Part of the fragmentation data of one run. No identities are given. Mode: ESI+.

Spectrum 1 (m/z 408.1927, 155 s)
m/e = 408.1931 349.1832 350.1873 339.2155 122.0170 223.9715 119.0142 85.0653
rel_int = 1.00 0.56 0.08 0.03 0.03 0.02 0.02 0.02

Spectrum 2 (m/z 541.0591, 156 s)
m/e = 271.0308 156.0107 273.0292 272.0350 270.9856 158.0107 157.0100 271.1496 416.7532 293.0235 292.9846 177.9748 287.1526 437.1977
rel_int = 1.00 0.54 0.14 0.13 0.06 0.05 0.04 0.04 0.04 0.04 0.03 0.03 0.03 0.03

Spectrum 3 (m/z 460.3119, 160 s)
m/e = 460.3085 415.2503 133.0853 309.1990 384.6926 416.2527 401.0200 200.0073 177.1160 237.0962 391.9852 248.0891 341.0759 416.2266
rel_int = 1.00 0.31 0.20 0.15 0.14 0.12 0.11 0.11 0.10 0.10 0.10 0.09 0.09 0.09

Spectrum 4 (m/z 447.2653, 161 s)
m/e = 429.2332 133.0851 430.2375 103.0379 89.0601 177.1129 447.2649 393.2053 221.1362 235.1140 279.1453 131.0690 411.2216 191.0888
rel_int = 1.00 0.27 0.27 0.23 0.17 0.09 0.07 0.07 0.07 0.07 0.06 0.05 0.05 0.05

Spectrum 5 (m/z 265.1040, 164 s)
m/e = 265.1046 218.1770 99.0515 121.0728 261.0378 85.1043 169.0318 188.0746 247.0977 86.0956 195.0177 175.1044 256.9264 158.9953
rel_int = 1.00 0.10 0.06 0.05 0.05 0.05 0.05 0.05 0.04 0.04 0.04 0.04 0.04 0.03

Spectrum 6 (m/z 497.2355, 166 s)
m/e = 495.2397 497.2375 437.2357
rel_int = 1.00 0.46 0.12

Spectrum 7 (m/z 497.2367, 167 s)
m/e = 495.2408 497.2396 437.2359
rel_int = 1.00 0.23 0.10

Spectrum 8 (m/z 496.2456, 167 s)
m/e = 496.2446 437.2369 438.2358 265.1023 267.1150 205.0943 353.1077 287.1732 493.2575 112.9930 251.1172
rel_int = 1.00 0.39 0.12 0.07 0.04 0.04 0.04 0.03 0.03 0.03 0.03

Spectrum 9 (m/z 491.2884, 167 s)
m/e = 473.2584 437.2364 103.0375 89.0597 491.2893 474.2586 177.1110 133.0839 191.0887 87.0459 147.0699 475.2635 235.1196 455.2489
rel_int = 1.00 0.27 0.27 0.27 0.22 0.19 0.17 0.13 0.09 0.07 0.07 0.06 0.06 0.06

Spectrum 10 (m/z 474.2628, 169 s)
m/e = 459.2804 133.0844 89.0613 103.0388 177.1131 460.2858 235.1185 131.0728 265.1723 276.0490 339.0431 452.0098 397.2495 457.2504
rel_int = 1.00 0.34 0.27 0.23 0.20 0.10 0.07 0.05 0.05 0.05 0.04 0.04 0.04 0.04

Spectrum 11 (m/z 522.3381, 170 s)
m/e = 503.3070 520.3329 133.0855 89.0599 504.3088 177.1124 505.3112 221.1380 459.2793 522.3381 265.1634 134.0901
rel_int = 1.00 0.87 0.47 0.35 0.22 0.17 0.06 0.06 0.05 0.04 0.04 0.04

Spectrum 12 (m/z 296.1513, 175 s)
m/e = 296.1509 294.2011 294.1577 269.1459 252.0865 287.0529 81.0713 135.0485 163.0080 219.0804 239.0280 234.9032 263.1696 204.0598
rel_int = 1.00 0.68 0.39 0.37 0.27 0.27 0.26 0.26 0.25 0.24 0.23 0.22 0.22 0.21

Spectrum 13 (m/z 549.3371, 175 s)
m/e = 547.3331 133.0853 89.0600 177.1117 134.0888 221.1389 265.1643 175.0966 309.1904 87.0455 503.3080 219.1244 178.1149 397.2372
rel_int = 1.00 0.83 0.68 0.53 0.10 0.10 0.10 0.10 0.08 0.07 0.07 0.06 0.06 0.04

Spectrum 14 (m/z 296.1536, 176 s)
m/e = 296.1550 237.0779 220.1107 109.0750 195.1212 189.1047 97.0707 129.0534 273.1315 294.1546 137.1066 166.0348 177.0812 219.0183
rel_int = 1.00 0.11 0.10 0.09 0.09 0.09 0.08 0.08 0.08 0.08 0.07 0.07 0.07 0.07

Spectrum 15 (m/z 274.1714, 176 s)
m/e = 89.0579 181.0978 101.1139 102.0678 196.8685 100.9932 131.0112 83.0469 199.1286 226.1249 228.0416 250.1062 151.0940 221.1342
rel_int = 1.00 0.81 0.75 0.75 0.75 0.69 0.65 0.62 0.62 0.60 0.60 0.60 0.58 0.56

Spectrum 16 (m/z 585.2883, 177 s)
m/e = 583.2930 585.2930 525.2887 526.2941 193.9852 95.9080
rel_int = 1.00 0.76 0.11 0.05 0.04 0.03

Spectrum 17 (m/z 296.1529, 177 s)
m/e = 296.1536 294.1469 272.1325 195.0621 276.0357 111.0393 131.0879 237.0771 277.0433 188.1002 175.0593 268.8864 269.0423 294.2068
rel_int = 1.00 0.36 0.22 0.17 0.16 0.12 0.12 0.11 0.11 0.10 0.09 0.09 0.09 0.09

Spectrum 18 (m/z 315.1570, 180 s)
m/e = 315.1551 207.0512 293.1440 233.0688 277.0943 161.0654 89.0580 166.0872 189.0453 133.0847 292.1625 271.1318 307.1734 177.1207
rel_int = 1.00 0.07 0.07 0.07 0.06 0.06 0.05 0.05 0.04 0.04 0.04 0.04 0.04 0.03

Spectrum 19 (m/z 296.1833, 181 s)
m/e = 89.0594 133.0888 177.1128 155.1028 80.0536 146.0951 134.0939 221.1362 90.0630 178.1163 204.0533 239.1433 162.0731 201.1067
rel_int = 1.00 0.45 0.38 0.31 0.30 0.29 0.19 0.19 0.17 0.16 0.15 0.14 0.10 0.10

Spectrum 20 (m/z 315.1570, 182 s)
m/e = 315.1590 205.0890 277.0917 177.1144 293.1390 89.0524 207.0536 155.1037 188.1061 144.0793 271.1244 307.1761 133.0862 145.0191
rel_int = 1.00 0.07 0.07 0.07 0.06 0.06 0.05 0.04 0.04 0.04 0.04 0.04 0.03 0.03

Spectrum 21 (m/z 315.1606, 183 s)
m/e = 293.1375 89.0599 303.1311 207.0488 233.0723 130.0915 166.0879 271.1259 210.1198 267.0817 144.0791 162.9977 169.0311 145.0154
rel_int = 1.00 0.93 0.86 0.84 0.72 0.71 0.59 0.57 0.55 0.55 0.53 0.53 0.52 0.50

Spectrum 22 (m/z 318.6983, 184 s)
m/e = 89.0595 133.0867 177.1124 124.0808 102.0682 80.0546 155.0991 146.0945 221.1357 87.0449 90.0635 283.1857 301.1518 243.1480
rel_int = 1.00 0.98 0.31 0.27 0.24 0.21 0.19 0.09 0.08 0.07 0.06 0.06 0.05 0.04

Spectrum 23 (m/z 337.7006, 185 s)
m/e = 166.0874 89.0591 133.0842 188.1021 315.1562 251.0787 329.1862 240.1096 233.0699 183.0741 277.0942 161.0648 189.0444 329.6938
rel_int = 1.00 0.85 0.74 0.55 0.50 0.38 0.36 0.35 0.35 0.32 0.26 0.25 0.23 0.22

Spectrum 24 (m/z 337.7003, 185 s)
m/e = 89.0591 133.0840 188.1012 315.1613 166.0895 144.0782 225.0656 177.1121 254.1391 329.1898 145.0148 207.0563 210.1147 293.1370
rel_int = 1.00 0.98 0.95 0.86 0.75 0.70 0.50 0.45 0.45 0.40 0.39 0.38 0.38 0.38

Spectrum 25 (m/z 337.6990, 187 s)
m/e = 89.0586 166.0937 133.0876 315.6563 232.1319 144.0762 207.0542 225.0665 293.1382 307.1657 251.0808 331.1790 177.1120 210.1223
rel_int = 1.00 0.73 0.41 0.40 0.37 0.30 0.27 0.21 0.21 0.21 0.18 0.18 0.18 0.17

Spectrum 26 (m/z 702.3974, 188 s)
m/e = 702.3953 699.4546 699.3743 700.3234
rel_int = 1.00 0.03 0.03 0.02

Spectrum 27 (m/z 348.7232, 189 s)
m/e = 89.0606 133.0853 177.1113 102.0682 144.0747 80.0557 124.0804 166.0889 178.1131 340.2031 155.0997 188.0994 134.0951 340.7155
rel_int = 1.00 0.92 0.70 0.25 0.17 0.17 0.16 0.13 0.12 0.09 0.08 0.08 0.07 0.07

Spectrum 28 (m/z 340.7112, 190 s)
m/e = 133.0856 89.0595 155.0969 102.0670 177.1118 80.0551 164.1022 124.0811 131.0754 199.1215 90.0644 339.1671 168.0579 245.0663
rel_int = 1.00 0.92 0.39 0.28 0.26 0.24 0.10 0.09 0.07 0.07 0.05 0.05 0.04 0.04

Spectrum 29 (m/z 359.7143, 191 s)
m/e = 89.0598 188.1034 144.0717 166.0939 133.0815 245.1923 155.0984 277.1052 351.2044 163.0264 251.0760 165.9569 227.1785 207.0543
rel_int = 1.00 0.54 0.42 0.33 0.32 0.26 0.25 0.23 0.23 0.18 0.18 0.16 0.15 0.14

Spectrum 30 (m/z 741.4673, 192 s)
m/e = 741.4661 133.0854 723.4351 89.0593 177.1137 724.4384 134.0892 221.1372 87.0431 265.1678 725.4435 723.3693 175.0986 441.2714
rel_int = 1.00 0.65 0.55 0.50 0.21 0.14 0.13 0.13 0.13 0.10 0.09 0.07 0.06 0.05

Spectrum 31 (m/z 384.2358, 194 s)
m/e = 89.0599 133.0844 177.1102 102.0686 124.0798 155.0991 199.1259 87.0474 80.0543 221.1418 146.0934 144.0750 168.1081 382.1974
rel_int = 1.00 0.55 0.40 0.18 0.17 0.14 0.14 0.14 0.14 0.11 0.11 0.09 0.09 0.07

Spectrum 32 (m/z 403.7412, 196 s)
m/e = 89.0589 133.0851 166.0921 395.2281 188.1030 144.0782 177.1149 210.1136 232.1282 221.1357 243.1498 265.1691 384.2348 384.7416
rel_int = 1.00 0.75 0.47 0.45 0.38 0.30 0.27 0.18 0.18 0.16 0.16 0.14 0.13 0.13

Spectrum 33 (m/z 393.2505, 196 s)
m/e = 89.0599 133.0877 177.1118 155.0994 221.1378 243.1536 166.0912 80.0562 199.1261 90.0646 87.0477 144.0750 131.0679 373.6828
rel_int = 1.00 0.68 0.55 0.35 0.25 0.21 0.17 0.17 0.17 0.14 0.09 0.09 0.08 0.08

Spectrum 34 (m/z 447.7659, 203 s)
m/e = 133.0858 89.0590 177.1118 439.2585 166.0925 221.1407 193.0542 232.1321 210.1151 144.0780 439.7571 276.1562 431.1873 298.1653
rel_int = 1.00 0.87 0.72 0.52 0.41 0.39 0.31 0.27 0.22 0.20 0.19 0.19 0.16 0.14

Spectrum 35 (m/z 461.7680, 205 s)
m/e = 89.0607 133.0854 177.1134 188.1039 166.0905 210.1170 144.0752 221.1397 254.1422 146.0935 102.0672 353.2135 175.0927 134.0886
rel_int = 1.00 0.76 0.52 0.38 0.31 0.19 0.18 0.17 0.12 0.11 0.11 0.10 0.10 0.09

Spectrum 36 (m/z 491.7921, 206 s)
m/e = 89.0596 133.0867 483.7749 177.1114 483.2806 188.1048 144.0782 210.1195 480.8015 166.0904 276.1537 254.1415 221.1445 265.1625
rel_int = 1.00 0.75 0.60 0.59 0.51 0.47 0.38 0.35 0.27 0.27 0.25 0.19 0.18 0.17

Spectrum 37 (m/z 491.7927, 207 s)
m/e = 89.0598 483.2778 133.0852 177.1114 193.0510 480.8019 166.0895 254.1436 188.1032 483.7864 144.0787 276.1575 472.7895 210.1168
rel_int = 1.00 0.84 0.79 0.50 0.38 0.33 0.30 0.28 0.25 0.25 0.22 0.21 0.21 0.20

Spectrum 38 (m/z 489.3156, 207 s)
m/e = 133.0865 89.0588 483.2781 177.1112 480.7949 221.1372 472.2768 481.2949 483.7844 166.0914 276.1591 199.1213 232.1301 254.1442
rel_int = 1.00 0.66 0.54 0.36 0.29 0.23 0.18 0.17 0.16 0.16 0.15 0.15 0.14 0.14

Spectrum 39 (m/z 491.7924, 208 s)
m/e = 89.0595 133.0842 483.2747 483.7823 177.1111 188.1032 210.1192 144.0781 232.1300 199.1284 221.1391 166.0891 276.1560 243.1495
rel_int = 1.00 0.60 0.52 0.45 0.43 0.39 0.34 0.34 0.28 0.26 0.25 0.24 0.17 0.13

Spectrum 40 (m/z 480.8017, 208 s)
m/e = 133.0855 89.0607 177.1112 221.1406 166.0902 155.0963 243.1518 87.0464 265.1667 144.0759 210.1192 199.1239 124.0800 479.2487
rel_int = 1.00 0.94 0.65 0.44 0.26 0.19 0.19 0.17 0.15 0.13 0.12 0.12 0.11 0.09

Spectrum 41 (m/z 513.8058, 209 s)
m/e = 133.0858 89.0605 505.2924 513.8076 505.8012 177.1117 188.1051 210.1167 221.1387 254.1431 276.1588 232.1311 166.0938 144.0760
rel_int = 1.00 0.84 0.62 0.56 0.50 0.37 0.36 0.34 0.33 0.33 0.29 0.29 0.28 0.23

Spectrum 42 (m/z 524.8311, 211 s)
m/e = 133.0868 89.0588 177.1106 166.0889 523.2705 243.1495 210.1187 87.0478 254.1441 188.1053 232.1303 276.1475 144.0824 265.1620
rel_int = 1.00 0.64 0.47 0.27 0.25 0.23 0.20 0.18 0.17 0.13 0.13 0.12 0.11 0.11

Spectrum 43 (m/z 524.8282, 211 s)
m/e = 89.0587 133.0867 177.1125 523.2733 221.1371 243.1521 524.8357 166.0919 188.1014 131.0700 199.1252 283.1750 232.1303 117.0919
rel_int = 1.00 0.96 0.82 0.44 0.33 0.30 0.29 0.24 0.22 0.15 0.15 0.14 0.13 0.13

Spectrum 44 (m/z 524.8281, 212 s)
m/e = 133.0862 89.0604 177.1117 166.0882 199.1246 155.1032 221.1398 243.1561 523.2845 276.1554 472.3160 188.1004 502.7489 264.0479
rel_int = 1.00 0.95 0.50 0.47 0.32 0.25 0.24 0.23 0.23 0.21 0.16 0.15 0.12 0.12

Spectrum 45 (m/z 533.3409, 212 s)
m/e = 133.0871 193.0495 524.8239 89.0615 177.1102 525.3282 199.1244 527.8149 232.1281 276.1490 527.3091 516.3062 533.3340 519.2465
rel_int = 1.00 0.88 0.60 0.43 0.41 0.31 0.29 0.29 0.27 0.26 0.26 0.26 0.24 0.24

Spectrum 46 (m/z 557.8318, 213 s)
m/e = 133.0845 549.3256 177.1116 89.0610 232.1291 555.8528 549.8179 166.0946 546.8461 276.1536 548.3547 188.1047 144.0780 547.3519
rel_int = 1.00 0.52 0.42 0.40 0.38 0.28 0.26 0.20 0.20 0.14 0.14 0.14 0.13 0.13

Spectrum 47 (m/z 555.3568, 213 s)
m/e = 133.0864 89.0586 177.1098 549.3209 555.3647 546.8384 538.3212 550.3301 166.0904 547.3486 549.8126 221.1343 144.0781 353.2240
rel_int = 1.00 0.41 0.41 0.36 0.26 0.25 0.18 0.18 0.18 0.18 0.17 0.15 0.14 0.14

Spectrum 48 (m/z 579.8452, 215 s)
m/e = 579.8456 133.0861 193.0502 571.3318 177.1104 89.0606 563.2695 577.3633 237.0792 571.8321 149.0230 568.8618 221.1387 254.1447
rel_int = 1.00 0.87 0.70 0.67 0.60 0.57 0.51 0.30 0.25 0.23 0.22 0.19 0.17 0.17

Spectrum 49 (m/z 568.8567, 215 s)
m/e = 133.0853 89.0583 567.2992 166.0920 221.1389 177.1112 232.1347 276.1510 560.3339 80.0565 254.1482 568.8553 210.1120 155.1004
rel_int = 1.00 0.73 0.35 0.25 0.25 0.24 0.19 0.19 0.18 0.17 0.16 0.16 0.15 0.15

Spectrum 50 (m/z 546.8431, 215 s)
m/e = 89.0596 133.0853 221.1395 177.1111 166.0918 188.1030 124.0790 199.1260 545.2854 210.1152 117.0900 197.1124 87.0477 159.1101
rel_int = 1.00 0.86 0.49 0.43 0.38 0.20 0.18 0.18 0.16 0.15 0.14 0.13 0.12 0.12

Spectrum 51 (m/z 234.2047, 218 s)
m/e = 234.2059 186.1861 172.1684 187.1838 211.9430 193.0218 190.0601 122.0796 171.0648 175.9474 181.1259 156.0762
rel_int = 1.00 0.35 0.10 0.07 0.06 0.06 0.05 0.04 0.03 0.03 0.03 0.03

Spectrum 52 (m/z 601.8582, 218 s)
m/e = 601.8651 133.0852 593.3408 89.0593 177.1104 599.3784 599.8821 221.1374 593.8506 590.8657 243.1497 591.8770 199.1255 265.1590
rel_int = 1.00 0.79 0.65 0.62 0.50 0.45 0.45 0.43 0.30 0.30 0.26 0.25 0.21 0.21

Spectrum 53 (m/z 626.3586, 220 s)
m/e = 623.0342 624.0348 177.1115 89.0608 623.8688 133.0853 622.0395 559.0160 331.9556 87.0437 265.1653 247.9314 188.1048 624.3200
rel_int = 1.00 0.27 0.13 0.12 0.11 0.09 0.07 0.06 0.06 0.06 0.06 0.06 0.06 0.05

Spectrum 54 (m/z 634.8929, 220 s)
m/e = 133.0866 89.0584 177.1115 243.1528 507.2723 634.8902 134.0921 221.1382 210.1258 146.0942 207.0511 359.1674 544.2405 567.1456
rel_int = 1.00 0.96 0.71 0.34 0.23 0.21 0.20 0.15 0.14 0.13 0.13 0.13 0.12 0.12

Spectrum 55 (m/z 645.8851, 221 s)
m/e = 645.8828 643.4043 644.0095 634.8939 89.0584 133.0867 637.3804 637.8998 643.2578 644.3432 144.0755 635.8963 643.9160 177.1128
rel_int = 1.00 0.48 0.48 0.36 0.33 0.32 0.29 0.23 0.18 0.18 0.17 0.16 0.16 0.14

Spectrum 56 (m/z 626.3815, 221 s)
m/e = 623.0315 624.0328 624.3682 177.1110 89.0598 133.0866 541.0112 246.9221 290.9402 309.9489 247.9312 287.9502 289.9435 221.1400
rel_int = 1.00 0.27 0.10 0.09 0.09 0.06 0.06 0.05 0.05 0.05 0.05 0.04 0.04 0.04

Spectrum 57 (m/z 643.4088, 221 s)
m/e = 643.4067 133.0832 634.8870 637.3939 641.0010 144.0789 131.0685 87.0462 86.0982 166.0884 221.1473 638.3747 89.0601 177.1149
rel_int = 1.00 0.66 0.36 0.32 0.31 0.30 0.28 0.27 0.25 0.25 0.24 0.24 0.23 0.22

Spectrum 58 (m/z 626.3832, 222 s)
m/e = 623.0331 624.0352 133.0859 221.1390 541.0103 177.1102 89.0608 155.0972 622.0381 626.3844 393.9696 624.3320 212.9177 246.9217
rel_int = 1.00 0.33 0.12 0.08 0.08 0.08 0.06 0.05 0.04 0.04 0.04 0.04 0.03 0.03

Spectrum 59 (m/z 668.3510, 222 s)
m/e = 193.0492 668.3425 237.0773 133.0901 665.9230 221.1435 89.0636 665.4188 651.3295 177.1126 144.0785 666.4235 656.9266 431.7989
rel_int = 1.00 0.58 0.52 0.45 0.27 0.26 0.23 0.21 0.19 0.18 0.16 0.15 0.13 0.12

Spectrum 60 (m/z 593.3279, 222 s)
m/e = 593.3328 344.1717 343.1634 591.3173 345.1772 468.2466 469.2535 346.1865 470.2629 283.1461 166.0918 285.1660 467.2385 225.1350
rel_int = 1.00 0.66 0.52 0.38 0.34 0.26 0.19 0.11 0.11 0.10 0.09 0.07 0.06 0.06

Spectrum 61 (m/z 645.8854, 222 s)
m/e = 133.0861 89.0604 177.1121 645.8912 199.1266 644.0110 243.1522 635.3964 221.1429 634.8904 643.4213 643.9049 151.1134 232.1309
rel_int = 1.00 0.89 0.79 0.74 0.68 0.61 0.59 0.41 0.40 0.36 0.33 0.31 0.28 0.28

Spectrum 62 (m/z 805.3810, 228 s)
m/e = 805.3849 213.0474 777.2737 161.1340 509.6133 313.0748 611.8199 627.3912 225.0526 452.0883 681.7361 415.1900 496.2509 276.1178
rel_int = 1.00 0.12 0.12 0.12 0.11 0.11 0.11 0.11 0.10 0.10 0.10 0.10 0.10 0.09

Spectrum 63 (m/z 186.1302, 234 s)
m/e = 163.1138 145.1032 181.1247 127.0926 186.1318 75.0266 161.9725 77.0053 139.1158 143.9933 93.0354 163.0848 184.1676 83.0726
rel_int = 1.00 0.28 0.26 0.17 0.15 0.14 0.14 0.09 0.09 0.08 0.07 0.07 0.07 0.07

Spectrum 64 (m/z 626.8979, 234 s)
m/e = 624.0351 623.0279 625.0397 247.9322 246.9259 267.9452 625.3327 622.0407 228.9140 270.9576 351.9612 394.9808 559.0168 227.9232
rel_int = 1.00 0.56 0.34 0.14 0.13 0.11 0.09 0.09 0.08 0.08 0.08 0.08 0.08 0.07

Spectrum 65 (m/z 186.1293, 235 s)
m/e = 163.1149 181.1249 145.1065 127.0967 182.1346 75.0275 100.0653 167.0176 119.9748 137.0999 164.1219 167.1050 89.0419 129.0654
rel_int = 1.00 0.36 0.35 0.23 0.17 0.16 0.09 0.09 0.08 0.08 0.08 0.08 0.07 0.07

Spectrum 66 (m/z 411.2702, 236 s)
m/e = 411.2729 409.2506 265.0810 283.0916 142.0215 210.9948 223.1308 140.0669 284.1015 109.0930 396.2594 291.1072 327.1601 337.1243
rel_int = 1.00 0.12 0.11 0.09 0.06 0.06 0.06 0.05 0.05 0.05 0.05 0.05 0.05 0.05

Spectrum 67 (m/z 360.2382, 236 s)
m/e = 87.0457 344.1999 172.0665 329.6719 313.1808 120.0827 183.1059 274.9917 317.1263 318.1422 358.1232 155.0504 314.2062 179.0354
rel_int = 1.00 0.41 0.32 0.27 0.26 0.25 0.25 0.24 0.24 0.24 0.23 0.22 0.20 0.18

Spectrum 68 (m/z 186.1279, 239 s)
m/e = 163.1129 181.1232 145.1031 164.1078 186.1266 107.0501 181.9532 93.0378 127.0920 83.0871 128.0258 120.9767 117.0748 103.0574
rel_int = 1.00 0.21 0.17 0.16 0.13 0.12 0.12 0.11 0.10 0.09 0.09 0.08 0.07 0.06

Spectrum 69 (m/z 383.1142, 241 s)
m/e = 383.1134 209.0870 143.0875 166.0969 340.1755 342.1991 249.0764 335.0096 369.1071 117.0188 189.1269 218.0226 174.0725 177.0189
rel_int = 1.00 0.17 0.14 0.13 0.12 0.12 0.11 0.11 0.11 0.11 0.11 0.11 0.10 0.10

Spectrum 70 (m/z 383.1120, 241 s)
m/e = 383.1133 381.1880 137.0592 321.6561 311.0906 325.0784 252.0611 370.9337 82.9483 267.0860 337.0461 352.6535 219.0667 227.0735
rel_int = 1.00 0.10 0.08 0.06 0.06 0.05 0.05 0.05 0.05 0.05 0.05 0.04 0.04 0.04

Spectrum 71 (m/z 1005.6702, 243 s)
m/e = 503.3349 504.3398 265.1494 101.9105 988.5718 159.0661 934.8459 476.2108 660.1841 884.2303 1001.4213 544.6627 269.1527 876.8781
rel_int = 1.00 0.65 0.11 0.09 0.09 0.08 0.08 0.07 0.07 0.07 0.07 0.06 0.06 0.06

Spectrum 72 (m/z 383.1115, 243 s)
m/e = 383.1125 323.0847 368.0841 175.0909 153.0547 294.0833 334.8162 342.8949 355.1225 116.9830 346.9828 175.0404 339.0876 381.1804
rel_int = 1.00 0.13 0.13 0.10 0.10 0.10 0.08 0.08 0.07 0.07 0.07 0.06 0.06 0.06

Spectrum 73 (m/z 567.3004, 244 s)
m/e = 567.2981 525.3236 526.3228 565.3436 173.1280 179.1351 527.3226 425.1719 479.2404 543.3346 156.0621 469.3306 161.0955 202.0906
rel_int = 1.00 0.52 0.49 0.25 0.17 0.17 0.15 0.12 0.12 0.12 0.11 0.11 0.11 0.11

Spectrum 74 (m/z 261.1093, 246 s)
m/e = 261.1078 214.2162 88.0777 197.1007 133.0597 244.1861 146.0934 119.9607 156.1745 213.0852 217.0754 81.0313 242.1965 242.1520
rel_int = 1.00 0.11 0.10 0.04 0.04 0.04 0.03 0.03 0.03 0.03 0.03 0.03 0.03 0.03

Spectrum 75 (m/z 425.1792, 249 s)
m/e = 425.1795 117.0903 233.1813 197.1316 239.7723 199.1317 365.1541 95.0890 318.8714 330.9941 223.0795 286.1778 305.1364 307.9887
rel_int = 1.00 0.28 0.22 0.17 0.17 0.16 0.16 0.14 0.13 0.11 0.10 0.10 0.10 0.10

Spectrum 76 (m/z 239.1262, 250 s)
m/e = 163.0763 105.0369 164.0796 116.0057 207.1119 216.0853 165.0758 111.0229 184.9836
rel_int = 1.00 0.16 0.11 0.08 0.06 0.06 0.06 0.05 0.05

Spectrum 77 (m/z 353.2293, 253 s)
m/e = 353.2260 305.1277 287.1153 336.1840 267.1400 241.1599 285.9469 292.1526 328.1507 200.1583 269.0993 247.9205 215.1769 245.9434
rel_int = 1.00 0.29 0.26 0.11 0.08 0.08 0.07 0.07 0.07 0.07 0.07 0.07 0.07 0.07

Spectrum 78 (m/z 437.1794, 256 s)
m/e = 437.1810 377.1607 435.2975 146.0847 176.1138 375.0820 77.0051 137.0926 202.9998 147.0315 359.1043 399.2970 293.1509 403.0666
rel_int = 1.00 0.29 0.14 0.12 0.12 0.11 0.10 0.10 0.10 0.09 0.09 0.09 0.09 0.09

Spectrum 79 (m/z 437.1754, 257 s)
m/e = 437.1803 377.1616 435.3071 381.2794 383.2943 235.1323 317.1387 360.1708 91.0606 378.1605 324.1410 356.2257 292.1139 221.1535
rel_int = 1.00 0.16 0.13 0.13 0.12 0.12 0.11 0.11 0.10 0.10 0.10 0.09 0.09 0.09

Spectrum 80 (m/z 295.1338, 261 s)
m/e = 295.1358 107.0486 189.0914 108.0526 277.2177 163.1720 216.1351 95.0808 147.0791 144.0828 225.1334 185.1357 95.0504 279.1868
rel_int = 1.00 0.86 0.26 0.25 0.11 0.09 0.08 0.08 0.07 0.07 0.07 0.07 0.07 0.07

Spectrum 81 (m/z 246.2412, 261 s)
m/e = 246.2411 124.0880 106.0864 227.2202 228.2326 233.1623 116.9878 184.2122 95.0918 163.0794 84.9612 221.1013 226.2058 183.8525
rel_int = 1.00 0.13 0.05 0.04 0.04 0.04 0.03 0.03 0.03 0.03 0.03 0.03 0.02 0.02

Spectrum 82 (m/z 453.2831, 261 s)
m/e = 453.2850 351.2515 355.2699 393.2590 262.1445 106.0399 253.1653 451.2070 246.1473 131.0858 169.0958 406.3224 447.2457 175.1110
rel_int = 1.00 0.19 0.14 0.10 0.10 0.09 0.08 0.08 0.08 0.08 0.08 0.08 0.08 0.08

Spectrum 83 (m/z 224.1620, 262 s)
m/e = 224.1601 113.9569 125.0738 121.0693 159.1173 206.8871 220.9775
rel_int = 1.00 0.15 0.09 0.08 0.07 0.07 0.06

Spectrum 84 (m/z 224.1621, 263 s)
m/e = 224.1603 202.0942 79.0533 121.1047 121.0607 135.0455 200.9765 201.1006 111.0830 201.1315 159.0117
rel_int = 1.00 0.11 0.07 0.07 0.06 0.06 0.06 0.06 0.05 0.05 0.05

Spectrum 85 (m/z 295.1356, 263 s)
m/e = 107.0484 189.0882 293.1393 189.0686 190.0938 245.1483 158.1185 145.0840 143.0222 117.0720 151.1106 187.0735 189.0510 253.1902
rel_int = 1.00 0.28 0.19 0.18 0.15 0.14 0.13 0.12 0.12 0.11 0.10 0.09 0.09 0.09

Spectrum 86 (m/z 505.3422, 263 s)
m/e = 133.0981 469.3370 503.3293 411.3752 424.3367 197.1360 175.1106 264.1252 134.0910 151.1112 183.1116 288.1791 329.9351 104.1064
rel_int = 1.00 0.89 0.84 0.78 0.76 0.75 0.73 0.71 0.65 0.65 0.65 0.60 0.60 0.58

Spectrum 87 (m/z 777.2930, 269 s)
m/e = 777.2950 773.3490 149.0219 595.1221 158.9770 150.0899 429.1216 456.7117 211.1719 521.3131 533.2386 700.2959 385.0949 499.3045
rel_int = 1.00 0.37 0.20 0.13 0.13 0.11 0.11 0.11 0.10 0.10 0.10 0.10 0.10 0.10

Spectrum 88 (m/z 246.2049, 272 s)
m/e = 184.1695 124.0878 218.2132 227.2227 226.2276 185.1628 202.8785 156.1740 165.1138 189.0882 219.2129 209.0403
rel_int = 1.00 0.29 0.19 0.18 0.14 0.10 0.08 0.08 0.08 0.07 0.06 0.05

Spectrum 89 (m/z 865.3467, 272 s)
m/e = 865.3459 385.0901 861.3945 814.3362 423.3120 255.1571 513.6965 191.1455 194.0506 698.1838 384.6512 523.1707 145.0872 842.2771
rel_int = 1.00 0.12 0.08 0.07 0.07 0.07 0.07 0.06 0.06 0.06 0.06 0.06 0.06 0.06

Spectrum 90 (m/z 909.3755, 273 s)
m/e = 909.3814 905.4247 888.3890 429.1225 660.5854 356.1461 89.0633 381.1993 906.4002 502.6838 699.8652 309.0876 793.3118 217.1977
rel_int = 1.00 0.26 0.12 0.11 0.10 0.10 0.09 0.09 0.09 0.09 0.09 0.09 0.08 0.08

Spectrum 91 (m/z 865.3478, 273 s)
m/e = 865.3431 133.0836 719.5795 193.0496 508.6971 787.3490 350.0664 387.1012 177.0751 849.4855 443.2564 551.2760 711.1253 147.0802
rel_int = 1.00 0.17 0.16 0.15 0.13 0.13 0.13 0.12 0.12 0.12 0.11 0.11 0.11 0.11

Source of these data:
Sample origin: Homo sapiens
MS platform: maXis
Study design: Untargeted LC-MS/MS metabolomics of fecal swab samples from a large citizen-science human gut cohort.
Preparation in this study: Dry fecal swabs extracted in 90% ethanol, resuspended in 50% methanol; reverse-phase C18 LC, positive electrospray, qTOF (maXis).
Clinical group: healthy
Material: feces
Extract: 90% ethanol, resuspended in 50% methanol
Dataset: AmericanGut3K dataset
Keywords: Fecal
